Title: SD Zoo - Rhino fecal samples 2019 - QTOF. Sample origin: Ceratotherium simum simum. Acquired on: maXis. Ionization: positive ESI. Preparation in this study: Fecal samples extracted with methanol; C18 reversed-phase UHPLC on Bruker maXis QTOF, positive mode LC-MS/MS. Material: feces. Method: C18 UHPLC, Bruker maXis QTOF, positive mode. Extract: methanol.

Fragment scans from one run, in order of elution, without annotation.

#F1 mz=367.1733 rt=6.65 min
mass/charge, norm. int.
109.1009, 69
121.0675, 55
137.0623, 49
179.0685, 51
194.1280, 68
221.1170, 79
237.1095, 275
309.1377, 60
337.0668, 69
347.2619, 320
348.2620, 87
365.2675, 999

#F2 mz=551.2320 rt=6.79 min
mass/charge, norm. int.
163.0714, 43
165.0891, 25
181.0812, 26
311.1753, 40
383.1967, 28
479.2448, 28
492.2160, 27
493.2405, 26
495.3622, 26
507.2401, 34
508.2463, 45
523.2369, 61
534.2585, 26
549.3395, 27
549.3768, 29
551.2305, 999

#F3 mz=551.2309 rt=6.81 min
mass/charge, norm. int.
91.0540, 62
115.0764, 36
123.0399, 40
123.0796, 56
135.1192, 28
199.1527, 28
201.1295, 29
209.0773, 31
309.1570, 27
447.2232, 36
450.2430, 32
478.2127, 36
479.2526, 34
492.2148, 40
493.2321, 43
507.2365, 47
521.2637, 47
523.2338, 56
524.2430, 49
549.3196, 32
551.2332, 999

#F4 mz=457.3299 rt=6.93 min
mass/charge, norm. int.
109.1013, 50
121.0605, 44
123.0412, 66
133.1034, 38
137.0576, 61
139.0766, 61
149.0970, 40
161.1309, 47
177.0928, 37
197.0832, 41
209.0802, 47
235.1300, 38
237.1092, 67
247.1684, 36
251.1257, 52
255.1215, 36
295.1530, 36
341.2064, 61
457.3282, 999

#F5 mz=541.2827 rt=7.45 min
mass/charge, norm. int.
97.0633, 26
123.1142, 26
131.0778, 26
181.0817, 27
195.0972, 28
209.0763, 46
237.1089, 38
253.1030, 33
267.1221, 36
283.2652, 39
293.1392, 26
295.1461, 37
340.3209, 239
341.3275, 54
353.1879, 26
423.2589, 39
440.2254, 38
453.2285, 46
465.2249, 29
479.2879, 44
498.2871, 29
512.2498, 26
538.2511, 60
539.2476, 52
541.2796, 999

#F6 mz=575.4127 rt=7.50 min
mass/charge, norm. int.
169.0826, 36
195.1011, 46
208.1023, 36
209.0505, 41
235.1266, 41
347.1902, 39
535.2698, 179
573.2666, 42
575.4113, 999

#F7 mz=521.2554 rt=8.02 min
mass/charge, norm. int.
181.0836, 6
209.0787, 10
293.1403, 7
307.1087, 10
434.2453, 6
447.2183, 7
448.2229, 13
449.2672, 28
450.2774, 11
451.2773, 7
462.2445, 52
463.2402, 16
464.2592, 6
478.2382, 8
479.2381, 10
492.2217, 12
493.2199, 10
493.2606, 27
494.2560, 13
506.2300, 14
519.2615, 277
519.3718, 8
521.2552, 999

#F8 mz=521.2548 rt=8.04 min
mass/charge, norm. int.
123.0796, 5
125.0996, 5
179.0669, 6
181.0823, 7
197.0787, 8
269.1358, 5
433.2000, 8
433.2356, 6
434.2391, 11
435.2428, 5
447.2133, 10
448.2215, 17
449.2668, 44
450.2720, 15
461.2202, 8
462.2429, 51
463.2478, 26
478.2390, 9
493.2142, 10
493.2629, 41
494.2625, 15
495.2722, 6
506.2303, 21
519.2605, 119
521.2549, 999

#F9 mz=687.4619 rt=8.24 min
mass/charge, norm. int.
111.0833, 53
123.0446, 135
128.0164, 49
137.0567, 108
139.0776, 54
146.0270, 54
174.1107, 140
179.0697, 50
181.0821, 86
193.0840, 108
195.1037, 81
197.0808, 66
237.1058, 96
253.1105, 66
253.1414, 61
255.1226, 66
283.1135, 507
284.1168, 109
285.1097, 66
301.1223, 999
302.1279, 180
311.1491, 59
319.1338, 295
320.1319, 106
329.1473, 119
339.1449, 48
367.1810, 58
371.1627, 47
443.2190, 222
461.2330, 273

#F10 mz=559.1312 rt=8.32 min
mass/charge, norm. int.
123.0409, 120
179.1043, 56
181.0804, 77
195.0978, 55
197.0785, 44
211.0927, 65
235.1313, 46
237.1084, 59
255.1157, 41
265.1044, 40
267.1172, 43
295.1544, 47
300.0634, 49
301.2067, 61
309.1647, 37
311.1448, 60
416.1373, 38
557.2772, 38
557.4144, 43
559.1301, 999

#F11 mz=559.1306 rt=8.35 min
mass/charge, norm. int.
123.0412, 118
195.0992, 83
197.0805, 69
226.0481, 46
237.1088, 61
241.1096, 57
283.0555, 50
295.1519, 107
559.1270, 999

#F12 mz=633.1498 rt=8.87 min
mass/charge, norm. int.
123.0399, 32
151.0748, 31
163.0717, 26
181.0838, 26
193.0803, 51
195.0984, 56
197.0783, 40
209.0779, 25
211.0940, 34
223.0648, 23
223.0954, 38
224.0663, 28
235.1344, 40
237.1093, 51
295.1485, 24
311.1485, 24
329.1591, 61
329.2431, 32
341.1531, 25
349.1575, 25
355.0678, 29
356.0758, 30
357.0726, 40
365.1927, 23
373.1033, 25
375.2174, 27
379.1779, 32
385.1836, 44
630.4876, 24
631.3315, 23
631.4822, 26
633.1485, 999

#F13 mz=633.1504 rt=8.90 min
mass/charge, norm. int.
123.0412, 52
137.0574, 35
179.1003, 23
181.0493, 26
181.0855, 26
195.1002, 20
197.0768, 39
209.0787, 26
223.0585, 34
237.1108, 53
238.1072, 22
269.1330, 20
271.1109, 21
281.1379, 22
283.0476, 31
286.0124, 26
287.0163, 22
291.1586, 20
293.1697, 21
295.1492, 43
299.0706, 34
301.0692, 19
329.1579, 44
329.2406, 40
337.1850, 19
345.1562, 38
355.0733, 43
357.0660, 59
371.1652, 19
373.0993, 21
387.1959, 19
431.0826, 28
630.4872, 19
631.3098, 34
631.4205, 19
633.1478, 999

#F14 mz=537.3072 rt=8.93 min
mass/charge, norm. int.
123.0418, 95
123.0762, 41
163.0746, 51
177.0868, 45
179.0658, 36
179.1026, 54
181.0845, 114
184.8884, 105
193.0791, 54
195.1008, 71
221.1120, 50
235.1333, 62
237.1080, 67
237.1454, 39
251.0833, 46
251.1269, 58
279.1631, 45
281.1318, 40
282.2780, 77
293.1392, 54
295.1103, 57
295.1489, 69
311.1448, 37
312.1537, 43
476.2766, 37
480.2696, 39
535.2754, 159
535.3173, 83
537.3082, 999

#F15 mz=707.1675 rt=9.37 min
mass/charge, norm. int.
123.0410, 30
137.0591, 20
165.0906, 13
179.0654, 17
179.1046, 15
181.0849, 20
184.8896, 15
193.0854, 14
195.0645, 14
197.0789, 40
209.0785, 17
223.0621, 18
223.0914, 23
225.0378, 16
237.1196, 15
255.1245, 26
271.1157, 15
295.1523, 22
307.1515, 16
311.1480, 20
343.1867, 17
353.1587, 16
357.0644, 31
359.0292, 14
360.0243, 16
369.1838, 14
371.1692, 15
373.0900, 24
381.1904, 13
387.1859, 15
403.1964, 15
705.3871, 17
705.5051, 17
705.5543, 14
707.1655, 999

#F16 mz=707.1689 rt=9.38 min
mass/charge, norm. int.
123.0417, 24
181.0833, 23
195.0965, 27
209.0750, 17
221.1197, 11
223.0626, 18
223.0942, 12
225.0370, 13
225.0673, 14
226.9475, 11
251.1222, 18
253.1009, 11
255.1232, 11
269.1316, 11
299.0611, 19
301.0610, 16
311.1469, 25
317.1329, 11
329.1543, 12
356.0816, 12
357.0719, 41
359.0269, 29
361.0197, 12
361.1606, 11
369.1874, 11
371.1028, 12
385.1855, 14
393.1902, 12
430.0885, 11
437.2210, 10
465.2047, 11
649.3542, 11
705.3775, 15
705.5245, 17
707.1680, 999

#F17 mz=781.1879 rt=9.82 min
mass/charge, norm. int.
123.0408, 37
137.0557, 30
151.0729, 19
177.0858, 17
181.0823, 41
193.0816, 21
195.1000, 44
197.0787, 21
209.0804, 18
211.0946, 23
216.9238, 17
221.1147, 19
226.0728, 16
235.1261, 19
237.1092, 52
239.0945, 17
251.1264, 20
279.1165, 20
286.0109, 17
287.0063, 32
295.1468, 33
299.0630, 39
323.1452, 19
325.1544, 22
355.0712, 45
356.0618, 18
357.0637, 50
358.0691, 22
359.0221, 18
381.1949, 36
385.1873, 23
393.2333, 18
425.2179, 24
437.2139, 28
779.5266, 17
781.1884, 999

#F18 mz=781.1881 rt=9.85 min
mass/charge, norm. int.
123.0417, 64
137.0565, 24
153.0521, 23
177.0917, 24
179.0676, 27
181.0835, 66
182.0793, 24
193.0826, 24
195.0994, 39
197.0820, 27
211.0977, 28
221.0755, 20
223.0632, 21
237.1061, 51
251.1256, 41
265.1084, 35
271.1113, 29
285.1317, 21
295.1477, 49
335.1480, 21
345.1368, 24
351.1716, 20
353.1907, 20
355.0639, 25
356.0715, 45
359.0255, 28
369.2016, 22
372.1028, 39
381.1875, 29
383.2064, 21
425.2201, 25
439.2274, 26
455.2170, 22
459.2269, 30
779.4794, 31
781.1883, 999

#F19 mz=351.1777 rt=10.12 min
mass/charge, norm. int.
123.0417, 228
123.0822, 76
135.0402, 55
151.0344, 47
163.0711, 65
165.0533, 60
165.0876, 78
179.0647, 132
179.1010, 71
180.0759, 55
181.0833, 130
193.0817, 125
195.1004, 53
203.1041, 49
207.1319, 62
209.0760, 67
211.0941, 63
221.1117, 77
223.0922, 99
233.1129, 91
235.0938, 769
236.0978, 80
237.1102, 211
263.1271, 132
265.1430, 51
277.1453, 90
279.1182, 77
291.1198, 126
291.1584, 125
291.2284, 63
293.1357, 999
294.1389, 71
295.1552, 93
317.1435, 47
349.1964, 215
351.1747, 580

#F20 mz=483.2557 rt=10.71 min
mass/charge, norm. int.
123.0419, 434
132.9876, 121
137.0570, 298
139.0739, 114
163.0747, 120
177.0904, 181
179.0672, 278
179.1034, 142
181.0831, 493
193.0832, 209
195.0985, 588
197.0787, 220
209.0769, 245
221.1181, 179
223.0918, 276
235.1307, 344
237.1092, 999
238.1111, 169
249.1113, 146
251.0888, 140
251.1261, 246
253.1048, 132
263.1237, 157
265.1051, 168
267.1184, 169
281.1328, 111
293.1348, 239
295.1498, 285
296.1553, 124
309.1652, 216
311.1475, 112
325.1571, 112
351.1769, 128
353.1923, 147
481.2506, 235
483.2603, 321

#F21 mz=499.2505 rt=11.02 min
mass/charge, norm. int.
90.9750, 160
123.0403, 797
137.0581, 210
139.0361, 124
158.9656, 278
163.0737, 209
164.0789, 116
165.0523, 181
177.0879, 203
179.0694, 523
181.0832, 350
183.0626, 151
193.0824, 277
195.1013, 360
197.0783, 330
209.0777, 209
211.0962, 118
223.0934, 313
237.1084, 999
238.1138, 162
251.0898, 138
251.1251, 301
253.1046, 164
253.1395, 126
255.1208, 223
267.1216, 185
281.1359, 158
293.1380, 128
295.1504, 422
309.1696, 368
311.1444, 169
351.1856, 128
367.1678, 138
369.1862, 128
497.2716, 307
499.2534, 245

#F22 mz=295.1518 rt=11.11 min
mass/charge, norm. int.
90.9761, 191
123.0414, 119
137.0566, 74
156.9858, 25
158.9621, 41
163.0714, 33
177.0875, 25
179.0678, 893
179.1068, 39
180.0679, 58
181.0846, 69
183.0609, 43
186.2175, 32
195.0974, 294
196.1036, 28
207.0984, 48
221.1163, 44
223.0949, 53
235.0945, 270
235.1299, 66
236.0931, 25
237.1081, 999
238.1104, 97
239.1130, 26
293.0976, 31
293.1338, 66
295.1523, 201

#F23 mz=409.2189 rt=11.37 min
mass/charge, norm. int.
123.0400, 192
137.0569, 77
138.0632, 74
163.0705, 161
177.0894, 176
179.0681, 656
179.1029, 192
181.0836, 203
193.0836, 211
195.0976, 262
207.0990, 89
209.0784, 157
221.1158, 133
223.0932, 490
235.0931, 119
235.1280, 116
237.1088, 999
238.1146, 118
239.0891, 94
239.1226, 73
249.1078, 80
251.1253, 84
265.1059, 104
277.1389, 119
278.1423, 76
279.1559, 191
291.1584, 119
293.1376, 220
295.1502, 185
307.1541, 86
335.1824, 141
349.1628, 165
349.1906, 124
351.1776, 317
407.2061, 319
409.2171, 567

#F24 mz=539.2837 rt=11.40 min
mass/charge, norm. int.
123.0418, 129
137.0562, 48
158.9649, 47
163.0736, 50
179.0659, 88
179.1049, 50
181.0826, 130
193.0843, 84
195.1015, 74
197.0793, 67
209.0794, 61
211.0933, 60
223.0938, 97
235.1295, 81
237.1098, 191
238.1150, 61
251.1249, 93
263.1236, 49
277.1409, 62
279.1219, 48
281.2948, 175
282.2788, 999
283.2816, 156
293.1360, 55
295.1123, 61
295.1531, 174
299.3051, 246
300.3102, 47
307.1490, 59
309.1683, 54
337.1574, 50
351.1803, 65
353.1910, 62
537.2714, 120
537.5369, 60
539.2817, 94

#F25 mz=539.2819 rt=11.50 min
mass/charge, norm. int.
123.0416, 373
132.9859, 117
137.0568, 230
158.9623, 108
165.0481, 122
179.0676, 225
181.0833, 349
193.0822, 99
195.0976, 257
207.1003, 94
209.0779, 150
221.1171, 185
223.0943, 119
235.1304, 312
237.1077, 449
251.0909, 96
251.1257, 165
253.1032, 155
267.1205, 126
277.1421, 131
281.1355, 99
281.2939, 195
282.2797, 999
283.1130, 98
283.2820, 199
293.1339, 132
295.1133, 108
295.1516, 586
299.3059, 274
309.1297, 113
311.1498, 142
351.1775, 143
537.2545, 306
537.3062, 172
537.3316, 209
539.2781, 414

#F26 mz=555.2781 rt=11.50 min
mass/charge, norm. int.
123.0411, 999
137.0570, 483
158.9639, 392
177.0883, 204
179.0670, 291
181.0847, 723
193.0833, 426
195.0989, 607
197.0769, 491
209.0770, 390
223.0939, 305
226.9512, 345
235.0913, 255
235.1282, 259
237.1091, 840
239.0899, 215
251.1269, 681
253.1029, 214
253.1370, 212
265.1057, 256
267.1197, 301
281.1344, 241
283.1152, 205
293.1348, 222
293.1755, 244
295.1479, 534
309.1289, 285
309.1645, 333
311.1450, 539
351.1764, 320
365.1906, 253
551.6378, 203
552.6386, 486
553.2537, 304
553.2948, 436
555.2773, 416

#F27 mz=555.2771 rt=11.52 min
mass/charge, norm. int.
90.9759, 215
121.0637, 237
123.0418, 999
137.0575, 550
158.9623, 390
177.0888, 306
179.0673, 601
181.0827, 857
193.0845, 276
195.0993, 586
197.0759, 448
209.0758, 226
211.0956, 209
221.1136, 257
223.0924, 308
226.9508, 266
235.1312, 337
237.1090, 934
251.1234, 615
253.1054, 255
267.1211, 210
277.1427, 202
281.1397, 217
293.1374, 323
295.1152, 254
295.1503, 423
307.1509, 311
309.1657, 384
311.1474, 415
323.1507, 195
325.1612, 327
353.1894, 201
367.2126, 198
551.6340, 232
552.6334, 389
553.2891, 388

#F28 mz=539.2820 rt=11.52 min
mass/charge, norm. int.
90.9783, 86
123.0424, 354
137.0588, 166
158.9619, 103
163.0730, 111
177.0870, 179
179.0679, 171
181.0829, 548
193.0840, 220
195.0983, 432
197.0764, 140
205.0821, 86
209.0769, 203
211.0934, 89
223.0933, 155
226.9494, 118
235.1329, 132
237.1082, 414
239.0868, 95
251.1238, 260
255.1220, 116
267.1197, 111
277.1421, 181
279.1204, 149
281.2955, 212
282.2786, 999
283.2849, 190
291.1561, 106
293.1340, 230
293.1666, 129
295.1525, 336
299.3047, 133
351.1781, 154
353.1934, 107
409.2204, 107
537.2632, 248

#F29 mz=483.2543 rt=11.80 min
mass/charge, norm. int.
123.0416, 715
137.0566, 372
151.0734, 147
164.0807, 183
177.0888, 150
179.0670, 481
179.1044, 160
181.0822, 390
183.0624, 170
193.0832, 545
195.0979, 528
197.0783, 263
209.0785, 556
209.1114, 150
221.1138, 178
223.0957, 359
235.0947, 132
235.1318, 355
237.1087, 999
238.1116, 148
249.1087, 156
251.0891, 132
251.1257, 230
255.1234, 141
279.1505, 166
293.1406, 184
293.1713, 139
295.1524, 378
309.1699, 150
311.1439, 188
351.1774, 129
353.1964, 237
365.1917, 175
481.2434, 262
481.2781, 279
483.2513, 213

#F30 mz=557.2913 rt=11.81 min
mass/charge, norm. int.
123.0416, 999
132.9867, 250
137.0585, 233
158.9635, 347
179.0677, 358
179.1067, 186
181.0833, 647
193.0821, 465
195.0981, 383
197.0785, 429
209.0797, 241
211.0939, 201
216.9227, 176
221.1151, 176
223.0941, 474
226.9524, 336
235.1312, 228
237.1101, 759
251.1271, 336
253.1057, 282
253.1373, 365
267.1188, 356
269.1377, 216
293.1354, 188
293.1716, 208
295.1503, 470
296.1543, 170
297.1300, 184
309.1628, 189
311.1454, 359
325.1609, 223
329.1576, 174
353.1967, 177
367.2023, 168
369.1858, 283
555.2701, 417

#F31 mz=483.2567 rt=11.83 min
mass/charge, norm. int.
123.0413, 562
137.0569, 223
139.0710, 133
163.0727, 151
164.0804, 184
165.0523, 160
177.0910, 131
179.0670, 369
179.1046, 160
181.0836, 373
193.0822, 408
195.1003, 602
197.0782, 261
205.0811, 157
209.0772, 242
223.0940, 399
235.0959, 168
235.1300, 265
237.1094, 999
238.1152, 154
251.1243, 244
253.1420, 124
267.1206, 147
277.1417, 165
293.1410, 183
293.1727, 151
295.1130, 143
295.1503, 512
309.1660, 204
311.1400, 169
351.1770, 202
353.1928, 270
421.2173, 128
481.2420, 283
481.2769, 261
483.2508, 405
